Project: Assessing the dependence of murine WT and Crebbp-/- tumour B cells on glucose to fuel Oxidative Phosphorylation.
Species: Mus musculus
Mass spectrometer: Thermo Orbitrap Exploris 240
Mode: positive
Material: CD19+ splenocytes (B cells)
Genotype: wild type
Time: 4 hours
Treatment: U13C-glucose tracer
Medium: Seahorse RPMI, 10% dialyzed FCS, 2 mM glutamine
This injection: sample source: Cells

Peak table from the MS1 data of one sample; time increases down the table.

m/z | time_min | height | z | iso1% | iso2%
131.093 | 1.44 | 1.4e5 | - | - | -
329.005 | 1.45 | 3.2e5 | - | - | -
608.386 | 1.45 | 2.3e5 | - | - | -
441.339 | 1.45 | 2.1e5 | - | - | -
806.545 | 1.45 | 1.3e5 | - | - | -
207.159 | 1.47 | 5.9e5 | - | - | -
428.374 | 1.47 | 5.4e5 | - | - | -
538.387 | 1.47 | 5.3e5 | - | - | -
679.569 | 1.47 | 4.0e5 | - | - | -
426.358 | 1.47 | 3.8e5 | - | - | -
702.564 | 1.47 | 2.8e5 | - | - | -
214.180 | 1.47 | 2.5e5 | - | - | -
690.533 | 1.47 | 2.3e5 | - | - | -
251.185 | 1.47 | 1.9e5 | - | - | -
552.403 | 1.47 | 1.9e5 | - | - | -
728.622 | 1.47 | 1.9e5 | - | - | -
797.536 | 1.47 | 1.8e5 | - | - | -
211.169 | 1.47 | 1.3e5 | - | - | -
200.165 | 1.47 | 1.3e5 | - | - | -
83.060 | 1.47 | 1.2e5 | - | - | -
568.340 | 1.47 | 1.2e5 | - | - | -
744.536 | 1.47 | 1.2e5 | - | - | -
158.154 | 1.48 | 3.8e5 | - | - | -
508.376 | 1.48 | 3.8e5 | - | - | -
510.392 | 1.48 | 3.8e5 | - | - | -
700.590 | 1.48 | 3.5e5 | - | - | -
564.359 | 1.48 | 3.2e5 | - | - | -
544.340 | 1.48 | 3.0e5 | - | - | -
785.653 | 1.48 | 2.5e5 | 1 | 57 | -
520.332 | 1.48 | 2.4e5 | - | - | -
225.148 | 1.48 | 1.4e5 | - | - | -
198.185 | 1.48 | 1.3e5 | - | - | -
438.379 | 1.48 | 1.3e5 | - | - | -
480.345 | 1.50 | 4.4e5 | 1 | 22 | -
454.293 | 1.50 | 4.2e5 | - | - | -
438.298 | 1.50 | 3.1e5 | - | - | -
466.330 | 1.50 | 2.3e5 | - | - | -
399.358 | 1.50 | 1.6e5 | - | - | -
211.133 | 1.50 | 1.6e5 | - | - | -
546.354 | 1.51 | 6.5e5 | 1 | 41 | -
432.280 | 1.51 | 5.5e5 | - | - | -
476.307 | 1.51 | 3.4e5 | - | - | -
124.085 | 1.51 | 2.0e5 | - | - | -
697.578 | 1.51 | 1.5e5 | - | - | -
179.128 | 1.53 | 6.9e5 | - | - | -
398.327 | 1.53 | 6.3e5 | - | - | -
371.327 | 1.53 | 3.1e5 | - | - | -
692.533 | 1.53 | 2.9e5 | - | - | -
253.155 | 1.53 | 2.2e5 | - | - | -
297.160 | 1.53 | 1.8e5 | - | - | -
122.097 | 1.55 | 6.6e5 | - | - | -
193.144 | 1.55 | 4.9e5 | - | - | -
388.254 | 1.55 | 4.8e5 | - | - | -
401.248 | 1.55 | 3.5e5 | - | - | -
735.460 | 1.55 | 3.1e5 | - | - | -
494.324 | 1.55 | 2.5e5 | - | - | -
212.164 | 1.55 | 2.4e5 | - | - | -
468.308 | 1.55 | 2.4e5 | - | - | -
370.295 | 1.55 | 2.3e5 | - | - | -
172.133 | 1.55 | 2.2e5 | - | - | -
199.112 | 1.55 | 1.8e5 | - | - | -
511.396 | 1.55 | 1.7e5 | - | - | -
271.165 | 1.55 | 9.5e4 | - | - | -
416.337 | 1.56 | 7.8e5 | - | - | -
388.306 | 1.56 | 5.7e5 | - | - | -
313.176 | 1.56 | 5.2e5 | - | - | -
182.139 | 1.56 | 3.1e5 | - | - | -
226.144 | 1.56 | 2.9e5 | - | - | -
183.102 | 1.56 | 2.5e5 | - | - | -
230.175 | 1.56 | 2.0e5 | - | - | -
301.285 | 1.56 | 1.6e5 | - | - | -
262.144 | 1.56 | 1.5e5 | - | - | -
242.175 | 1.56 | 1.4e5 | - | - | -
197.117 | 1.56 | 1.4e5 | - | - | -
256.175 | 1.58 | 7.8e5 | - | - | -
422.185 | 1.58 | 6.6e5 | - | - | -
288.217 | 1.58 | 5.5e5 | - | - | -
506.206 | 1.58 | 5.5e5 | - | - | -
332.243 | 1.58 | 5.4e5 | - | - | -
188.128 | 1.58 | 5.3e5 | - | - | -
360.275 | 1.58 | 4.4e5 | - | - | -
394.190 | 1.58 | 3.9e5 | - | - | -
707.428 | 1.58 | 3.8e5 | - | - | -
380.174 | 1.58 | 3.4e5 | - | - | -
184.133 | 1.58 | 2.9e5 | - | - | -
180.102 | 1.58 | 2.5e5 | - | - | -
318.155 | 1.58 | 2.5e5 | - | - | -
360.319 | 1.58 | 2.4e5 | - | - | -
198.112 | 1.58 | 2.2e5 | - | - | -
261.121 | 1.58 | 1.8e5 | - | - | -
167.107 | 1.58 | 1.6e5 | - | - | -
286.201 | 1.58 | 1.5e5 | - | - | -
224.128 | 1.58 | 1.5e5 | - | - | -
146.118 | 1.58 | 1.3e5 | - | - | -
480.316 | 1.58 | 1.3e5 | - | - | -
171.102 | 1.58 | 1.3e5 | - | - | -
214.107 | 1.58 | 1.2e5 | - | - | -
166.086 | 1.58 | 1.1e5 | - | - | -
199.096 | 1.58 | 9.7e4 | - | - | -
153.091 | 1.58 | 9.5e4 | - | - | -
